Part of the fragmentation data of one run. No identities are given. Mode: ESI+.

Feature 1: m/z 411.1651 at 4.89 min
s (above 40% of base peak): 411.1602. w (below 10%): 58.8978; 126.0915; 141.8484; 275.8126; 331.1430; 345.1588; 351.1586; 361.1471; 367.1401.

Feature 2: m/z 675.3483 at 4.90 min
s (above 40% of base peak): 675.3470. m (10-40%): 176.1065; 601.3459; 602.3496. w (below 10%): 177.1125; 234.1120.

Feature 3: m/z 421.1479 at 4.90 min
s (above 40% of base peak): 421.1454. m (10-40%): 421.1890; 421.2346. w (below 10%): 420.2332.

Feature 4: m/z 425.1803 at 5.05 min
s (above 40% of base peak): 425.1849. w (below 10%): 57.9446; 71.9403; 131.0853; 230.9754; 275.9734; 287.0149; 300.7173; 381.1473; 407.1626.

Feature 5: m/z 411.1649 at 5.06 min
s (above 40% of base peak): 411.1595. w (below 10%): 145.0731; 261.0648; 325.0367; 333.0422; 361.0371; 367.1355; 379.0442; 379.1291; 383.1894.

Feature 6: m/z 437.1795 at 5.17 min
s (above 40% of base peak): 405.1139.

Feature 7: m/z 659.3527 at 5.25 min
s (above 40% of base peak): 659.3526. m (10-40%): 176.1066; 585.3521. w (below 10%): 117.0543; 206.1171; 234.1117; 586.3560.

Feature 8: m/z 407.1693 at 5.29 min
s (above 40% of base peak): 407.1714. m (10-40%): 375.1159. w (below 10%): 297.0873; 315.0980; 333.1462; 347.1173; 347.1589; 357.1072; 363.1415; 375.1540.

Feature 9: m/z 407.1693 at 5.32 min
s (above 40% of base peak): 407.1714. w (below 10%): 345.1638; 347.1149; 347.1558; 357.1042; 363.1404; 363.1763; 375.1122; 375.1505; 389.1269.

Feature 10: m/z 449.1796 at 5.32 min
s (above 40% of base peak): 449.1851. w (below 10%): 273.1145; 297.1476; 357.1382; 387.1394; 403.1759; 405.1849; 417.1199; 417.1631; 431.1731.

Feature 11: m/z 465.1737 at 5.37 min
s (above 40% of base peak): 465.1725. w (below 10%): 405.1542; 433.1499; 447.1615.

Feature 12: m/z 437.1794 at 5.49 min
s (above 40% of base peak): 196.1322; 289.1248; 377.1632; 393.1486; 401.2791; 405.1133; 419.1278. m (10-40%): 236.1329; 375.1743; 405.1603.

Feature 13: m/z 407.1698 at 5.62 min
s (above 40% of base peak): 407.1658. w (below 10%): 363.1414; 375.1554.

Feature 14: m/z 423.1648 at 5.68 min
s (above 40% of base peak): 423.1607. m (10-40%): 423.1215; 423.1998.

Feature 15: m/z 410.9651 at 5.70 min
s (above 40% of base peak): 393.2742.

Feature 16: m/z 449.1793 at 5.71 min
s (above 40% of base peak): 449.1832. w (below 10%): 157.0312.

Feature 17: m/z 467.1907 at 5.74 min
s (above 40% of base peak): 467.1964. w (below 10%): 435.1678.

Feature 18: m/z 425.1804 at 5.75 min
s (above 40% of base peak): 425.1819. w (below 10%): 315.1213; 333.1343; 347.1490; 365.1679; 379.1881; 381.1481; 389.1572; 393.1096; 393.1648.

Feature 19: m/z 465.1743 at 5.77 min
s (above 40% of base peak): 465.1712. m (10-40%): 447.2846. w (below 10%): 447.1623.

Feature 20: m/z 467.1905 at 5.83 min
s (above 40% of base peak): 467.1972. w (below 10%): 195.1542; 315.1172; 375.1388; 407.1676; 423.1599; 435.1222; 435.1620; 449.1793; 449.2740.

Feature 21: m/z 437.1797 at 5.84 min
s (above 40% of base peak): 437.1840. w (below 10%): 203.0013; 359.1482; 375.1764; 377.1221; 393.1506; 405.1161; 405.1637; 419.1678; 428.3194.

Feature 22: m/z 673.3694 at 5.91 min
s (above 40% of base peak): 176.1065; 673.3678. m (10-40%): 177.1099; 585.3515; 586.3546. w (below 10%): 206.1170; 207.1189; 234.1113.

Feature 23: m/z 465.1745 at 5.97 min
s (above 40% of base peak): 465.1692. w (below 10%): 433.1495.

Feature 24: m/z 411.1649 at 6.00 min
s (above 40% of base peak): 411.1600. w (below 10%): 203.1060; 231.1009; 273.1094; 287.1263; 315.1237; 351.1445; 365.1723; 379.1350; 393.1922.

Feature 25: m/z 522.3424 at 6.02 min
s (above 40% of base peak): 505.3353.

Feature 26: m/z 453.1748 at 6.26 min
s (above 40% of base peak): 453.1690. w (below 10%): 421.1431.

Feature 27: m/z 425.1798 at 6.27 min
s (above 40% of base peak): 425.1830. m (10-40%): 300.1221. w (below 10%): 273.1088; 287.1264; 315.1211; 329.1368; 333.1299; 347.1459; 375.1379; 393.1483.

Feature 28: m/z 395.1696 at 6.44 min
s (above 40% of base peak): 395.1645. m (10-40%): 317.1368. w (below 10%): 257.1169; 271.1321; 275.1263; 285.1098; 303.1215; 335.1508; 363.1418; 377.1591.

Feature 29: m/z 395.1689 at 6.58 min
s (above 40% of base peak): 395.1647. w (below 10%): 257.1160; 275.1257; 285.1105; 303.1220; 317.1370; 335.1488; 351.1742; 363.1431; 377.1592.

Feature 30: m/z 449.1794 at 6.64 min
s (above 40% of base peak): 449.1756. w (below 10%): 216.1734; 217.1773; 373.1631; 387.1752; 389.1597; 405.1889; 417.1521; 431.1666; 431.2077.

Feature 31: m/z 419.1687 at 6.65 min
s (above 40% of base peak): 419.1651. w (below 10%): 197.0952; 322.2003; 340.1885; 341.1702; 359.1474; 375.1755; 387.1393; 401.1509; 401.1992.

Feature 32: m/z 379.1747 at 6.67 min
s (above 40% of base peak): 379.1711. m (10-40%): 259.1317; 287.1266; 301.1419; 319.1525; 347.1469. w (below 10%): 273.1479; 319.1169; 329.1366; 333.1683.

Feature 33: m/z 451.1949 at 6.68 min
s (above 40% of base peak): 313.1427; 323.1461; 327.1593; 359.1483; 389.1917; 391.1373; 407.1614; 419.1302; 419.1713; 433.1867.

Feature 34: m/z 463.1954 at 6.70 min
s (above 40% of base peak): 463.1984. w (below 10%): 303.1180; 338.2565; 389.1543; 401.1905; 415.1669; 419.1626; 419.2010; 431.1657; 445.1797.

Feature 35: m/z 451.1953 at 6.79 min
s (above 40% of base peak): 451.2011. w (below 10%): 313.1415; 355.1516; 359.1484; 373.1634; 377.1574; 407.1613; 407.2023; 419.1302; 419.1740.

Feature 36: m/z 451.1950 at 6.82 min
s (above 40% of base peak): 451.2008. w (below 10%): 299.1275; 313.1428; 331.1539; 359.1498; 373.1638; 407.1653; 419.1199; 419.1718; 433.1821.

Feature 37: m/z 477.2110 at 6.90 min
s (above 40% of base peak): 477.2100. w (below 10%): 357.1335; 357.1702; 367.1537; 385.1656; 417.1530; 433.1776; 445.1364; 445.1872; 459.2018.

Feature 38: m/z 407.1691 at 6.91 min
s (above 40% of base peak): 407.1650. w (below 10%): 269.1170; 287.1261; 301.1418; 315.1218; 329.1371; 347.1479; 347.2073; 363.1759; 375.1400.

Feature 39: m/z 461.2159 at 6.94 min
s (above 40% of base peak): 461.2187. m (10-40%): 333.1696; 417.1847; 429.1469; 443.2110. w (below 10%): 230.0851; 369.1702; 401.1606; 401.1965; 443.1555.

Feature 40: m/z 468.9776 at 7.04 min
s (above 40% of base peak): 468.9770. m (10-40%): 174.0672. w (below 10%): 169.0129; 175.0750; 186.0155; 300.9717; 324.0619; 326.9511; 327.0484; 342.0727.

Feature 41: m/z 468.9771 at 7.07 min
s (above 40% of base peak): 468.9763. m (10-40%): 174.0670. w (below 10%): 169.0126; 175.0748; 186.0154; 300.9709; 324.0623; 326.9497; 342.0727; 395.1588.

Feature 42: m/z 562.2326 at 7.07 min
s (above 40% of base peak): 122.0959; 196.1325. w (below 10%): 164.1063; 488.1964.

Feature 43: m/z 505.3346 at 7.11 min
s (above 40% of base peak): 505.3340. w (below 10%): 473.1773.

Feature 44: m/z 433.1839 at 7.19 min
s (above 40% of base peak): 433.1824. w (below 10%): 313.1437; 327.1597; 341.1758; 355.1572; 361.3576; 373.1652; 389.1932; 401.1570; 415.1671.

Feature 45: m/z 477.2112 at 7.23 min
s (above 40% of base peak): 121.1010; 339.1593; 353.1391; 403.1704; 417.1907; 433.1729; 433.2285; 445.1331; 445.1899; 459.1966.

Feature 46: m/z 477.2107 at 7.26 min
s (above 40% of base peak): 339.1595; 367.1521; 385.1631; 417.1890; 433.1745; 433.2209; 441.1887; 445.1436; 445.1863; 459.1966.

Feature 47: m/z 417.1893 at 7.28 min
s (above 40% of base peak): 417.1919. w (below 10%): 297.1479; 311.1638; 325.1435; 339.1587; 343.1531; 357.1320; 357.1697; 385.1649; 399.1779.

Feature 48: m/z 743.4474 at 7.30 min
s (above 40% of base peak): 743.4456. m (10-40%): 725.4354; 726.4382. w (below 10%): 212.1642; 707.4277; 708.4271.

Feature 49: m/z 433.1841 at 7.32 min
s (above 40% of base peak): 433.1819. w (below 10%): 143.1175; 341.1379; 341.1715; 355.1530; 355.1904; 373.1645; 389.1924; 401.1570; 415.1652.

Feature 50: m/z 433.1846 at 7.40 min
s (above 40% of base peak): 433.1811. w (below 10%): 327.1596; 341.1418; 341.1719; 355.1553; 373.1624; 373.2009; 389.1933; 401.1567; 415.1714.

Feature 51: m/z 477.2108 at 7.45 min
s (above 40% of base peak): 477.2170. w (below 10%): 147.0804; 151.0747; 283.1318; 371.1853; 399.1809; 433.2177; 445.1427; 445.1919; 459.1972.

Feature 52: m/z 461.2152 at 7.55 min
s (above 40% of base peak): 461.2133. w (below 10%): 355.1892; 383.1827; 387.1779; 401.1949; 417.1841; 425.2849; 429.1473; 429.1945; 443.2053.

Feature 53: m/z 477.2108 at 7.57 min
s (above 40% of base peak): 477.2162. w (below 10%): 107.0847; 175.1102; 325.1406; 385.1616; 399.1750; 417.1857; 433.1721; 445.1881; 459.1939.

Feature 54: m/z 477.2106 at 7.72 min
s (above 40% of base peak): 477.2147. w (below 10%): 119.0853; 149.0956; 339.1573; 399.1772; 417.1871; 433.1801; 441.1891; 445.1868; 459.2008.

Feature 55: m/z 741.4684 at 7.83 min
s (above 40% of base peak): 741.4665. m (10-40%): 681.4453. w (below 10%): 663.4343; 682.4503; 723.4423.

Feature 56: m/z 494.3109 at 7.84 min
s (above 40% of base peak): 476.2995; 494.3061. m (10-40%): 116.0703; 248.1638. w (below 10%): 84.0441; 142.0864; 156.1016; 236.1645; 444.2731; 462.2820.

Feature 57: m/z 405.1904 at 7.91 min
s (above 40% of base peak): 405.1862. w (below 10%): 299.1635; 313.1421; 313.1785; 327.1578; 331.1535; 345.1688; 361.1988; 373.1624; 387.1768.

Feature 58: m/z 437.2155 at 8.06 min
s (above 40% of base peak): 337.1376. m (10-40%): 146.9781; 157.0800; 219.0387; 221.0543; 237.0492; 321.1431. w (below 10%): 203.0436; 258.1063; 401.1910.

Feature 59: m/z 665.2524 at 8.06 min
s (above 40% of base peak): 665.2499. m (10-40%): 505.1781. w (below 10%): 506.1812; 538.3362; 634.2298; 635.2049.

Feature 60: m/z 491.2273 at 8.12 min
s (above 40% of base peak): 107.0845; 133.1006; 159.1164; 177.0896; 191.1059; 353.1701; 363.1798; 431.2040; 455.2020; 459.1573.

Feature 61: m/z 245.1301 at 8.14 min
s (above 40% of base peak): 209.1530.

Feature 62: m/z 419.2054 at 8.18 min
s (above 40% of base peak): 419.2076. w (below 10%): 295.1672; 299.1648; 309.1456; 313.1403; 327.1568; 341.1723; 359.1833; 387.1819; 401.1948.

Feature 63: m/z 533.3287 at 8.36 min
s (above 40% of base peak): 533.3290. w (below 10%): 501.2141.

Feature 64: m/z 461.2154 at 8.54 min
s (above 40% of base peak): 461.2155. w (below 10%): 189.1229; 201.1228; 429.1877.

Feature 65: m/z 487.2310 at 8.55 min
s (above 40% of base peak): 487.2341. w (below 10%): 121.1012; 133.1016; 163.1120; 399.2153; 441.3355; 443.2419; 455.2029; 469.2165; 479.9983.

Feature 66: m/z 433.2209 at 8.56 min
s (above 40% of base peak): 161.0958; 195.1372; 327.1604; 341.1725; 359.1848; 373.1999; 397.1981; 401.1545; 401.1959; 415.2069.

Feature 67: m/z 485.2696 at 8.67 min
s (above 40% of base peak): 285.2416. m (10-40%): 139.0150. w (below 10%): 177.0309; 201.0336; 213.0516; 405.2402.

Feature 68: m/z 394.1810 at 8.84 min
s (above 40% of base peak): 179.0464; 206.9872; 214.1259; 383.9989. m (10-40%): 81.0693; 86.0056; 139.0153; 198.1298; 216.1412; 385.0016.

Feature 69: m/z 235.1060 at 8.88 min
s (above 40% of base peak): 151.0388; 235.1059. m (10-40%): 111.0534. w (below 10%): 152.0421.

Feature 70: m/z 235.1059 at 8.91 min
s (above 40% of base peak): 151.0386; 235.1057. m (10-40%): 111.0532. w (below 10%): 152.0419.

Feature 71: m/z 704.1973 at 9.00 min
s (above 40% of base peak): 184.0726. m (10-40%): 104.1065. w (below 10%): 86.0960.

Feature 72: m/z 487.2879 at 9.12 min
s (above 40% of base peak): 487.2814. w (below 10%): 95.0853; 107.0848; 109.1006; 123.0797; 147.1117; 215.1753; 346.2735; 419.3605; 479.9946.

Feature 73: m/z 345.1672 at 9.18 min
s (above 40% of base peak): 345.1668. w (below 10%): 289.1404.

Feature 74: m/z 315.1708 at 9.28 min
s (above 40% of base peak): 154.1082; 170.0853; 315.1705. w (below 10%): 114.9610; 115.9672; 153.1020; 155.1119; 171.0889; 181.0864; 186.1645.

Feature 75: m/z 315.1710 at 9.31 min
s (above 40% of base peak): 170.0852; 315.1702. m (10-40%): 154.1081. w (below 10%): 114.9609; 153.1019; 181.0862; 186.1646; 283.1140.

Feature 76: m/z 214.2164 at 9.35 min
s (above 40% of base peak): 214.2162. w (below 10%): 102.0910.

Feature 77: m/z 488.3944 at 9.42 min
s (above 40% of base peak): 488.3929. w (below 10%): 313.2723; 479.9987.

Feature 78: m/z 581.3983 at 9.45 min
s (above 40% of base peak): 581.4028. w (below 10%): 221.1522; 241.9772; 262.7737; 300.0282; 339.3971; 525.3318; 545.3594; 568.8729; 575.9914.

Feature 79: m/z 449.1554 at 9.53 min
s (above 40% of base peak): 421.1337; 426.1387; 444.1499. m (10-40%): 403.1224; 408.1260. w (below 10%): 109.1006; 257.0619; 271.0764; 383.0992; 431.9942.

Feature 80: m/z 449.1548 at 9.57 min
s (above 40% of base peak): 421.1330; 426.1383; 444.1496. m (10-40%): 393.0470; 403.1237; 408.1270. w (below 10%): 95.0846; 109.1001; 336.9810; 383.0936.

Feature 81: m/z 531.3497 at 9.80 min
s (above 40% of base peak): 531.3494. w (below 10%): 513.2797.

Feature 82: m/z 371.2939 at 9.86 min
s (above 40% of base peak): 135.1163; 149.1320; 161.1320; 215.1789; 235.1686; 261.1841; 275.2000; 289.2152; 321.2564; 339.2668.

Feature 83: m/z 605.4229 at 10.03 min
s (above 40% of base peak): 605.4221. w (below 10%): 121.1003; 125.8740; 149.0964; 152.0228; 163.1124; 184.0737; 187.1119; 275.7250; 569.2924.

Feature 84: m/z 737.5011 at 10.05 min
s (above 40% of base peak): 737.5005. w (below 10%): 119.0851; 149.0960; 151.0756; 163.1112; 165.0909; 171.1163; 184.0729; 203.1424; 221.1527.

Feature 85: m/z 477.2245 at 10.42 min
s (above 40% of base peak): 279.0620; 477.2198. m (10-40%): 111.1164; 389.1710. w (below 10%): 69.0700; 109.1010; 121.1009; 133.1014; 171.0053; 365.1703.

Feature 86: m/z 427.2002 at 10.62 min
s (above 40% of base peak): 427.1993. w (below 10%): 150.1035.

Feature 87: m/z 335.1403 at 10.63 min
s (above 40% of base peak): 265.0620. m (10-40%): 266.0653; 335.1402. w (below 10%): 71.0852.

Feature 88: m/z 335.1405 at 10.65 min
s (above 40% of base peak): 265.0619. m (10-40%): 335.1385. w (below 10%): 71.0852.

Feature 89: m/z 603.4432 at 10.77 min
s (above 40% of base peak): 121.1009; 133.1008; 135.1166; 147.1159; 159.1158; 163.1108; 189.1279; 229.1216; 305.8212; 571.2203.

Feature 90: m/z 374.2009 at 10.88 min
s (above 40% of base peak): 210.0807; 374.1981. w (below 10%): 98.0959; 134.0729; 205.1592.

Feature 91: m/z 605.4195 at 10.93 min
s (above 40% of base peak): 545.2529. m (10-40%): 546.2559; 573.2475. w (below 10%): 215.1790; 257.1893; 459.2166; 499.2101; 513.2267; 574.2507; 605.4214.

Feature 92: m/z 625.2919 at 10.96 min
s (above 40% of base peak): 547.2591; 607.2795. m (10-40%): 546.2560; 575.2540; 625.2895. w (below 10%): 171.0131; 461.2195; 537.2691; 545.2551; 593.2643.

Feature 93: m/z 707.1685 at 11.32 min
s (above 40% of base peak): 707.1702. m (10-40%): 233.1528; 249.0202; 255.7432; 355.7480; 416.9144; 423.1934; 430.1281; 436.4775; 519.3600.

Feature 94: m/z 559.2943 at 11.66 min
s (above 40% of base peak): 559.2935.

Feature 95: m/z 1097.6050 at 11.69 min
s (above 40% of base peak): 559.2924; 560.2960; 561.2994. w (below 10%): 112.9810; 167.0424; 601.3124; 832.4728; 857.8721; 1008.0173; 1066.9086.

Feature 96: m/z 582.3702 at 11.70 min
s (above 40% of base peak): 467.2327; 537.3110. m (10-40%): 397.1552. w (below 10%): 327.0782.

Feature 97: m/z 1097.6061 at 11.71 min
s (above 40% of base peak): 559.2932; 560.2961; 561.2995. w (below 10%): 148.0794; 300.8596; 888.4655.

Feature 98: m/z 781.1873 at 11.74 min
s (above 40% of base peak): 781.1850. w (below 10%): 54.9907; 117.0238; 266.2816; 279.3208; 472.4575; 496.2966; 707.1721; 721.4882; 723.4774.

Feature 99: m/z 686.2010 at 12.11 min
s (above 40% of base peak): 299.0606; 355.0685; 359.0272; 360.0287; 361.0252. m (10-40%): 91.0569; 167.0548; 223.0634; 225.0421; 239.0942.

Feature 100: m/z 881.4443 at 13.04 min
s (above 40% of base peak): 603.2189; 605.2340; 881.4410. m (10-40%): 270.9851; 321.1785; 323.1942; 329.0262. w (below 10%): 288.9953; 604.2195; 606.2307.

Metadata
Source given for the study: environmental samples
Instrument: LTQ Orbitrap Elite
Preparation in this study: Water extracted by PPL solid-phase extraction; aerosol collected on quartz fiber filters and extracted; LC-MS/MS in positive mode on LTQ Orbitrap Elite.
Latitude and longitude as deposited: 32.54 N, 117.13 W
Extract: PPL solid-phase extraction
Site: Border Field
Material: seawater or river water
Setting: surf zone
Method: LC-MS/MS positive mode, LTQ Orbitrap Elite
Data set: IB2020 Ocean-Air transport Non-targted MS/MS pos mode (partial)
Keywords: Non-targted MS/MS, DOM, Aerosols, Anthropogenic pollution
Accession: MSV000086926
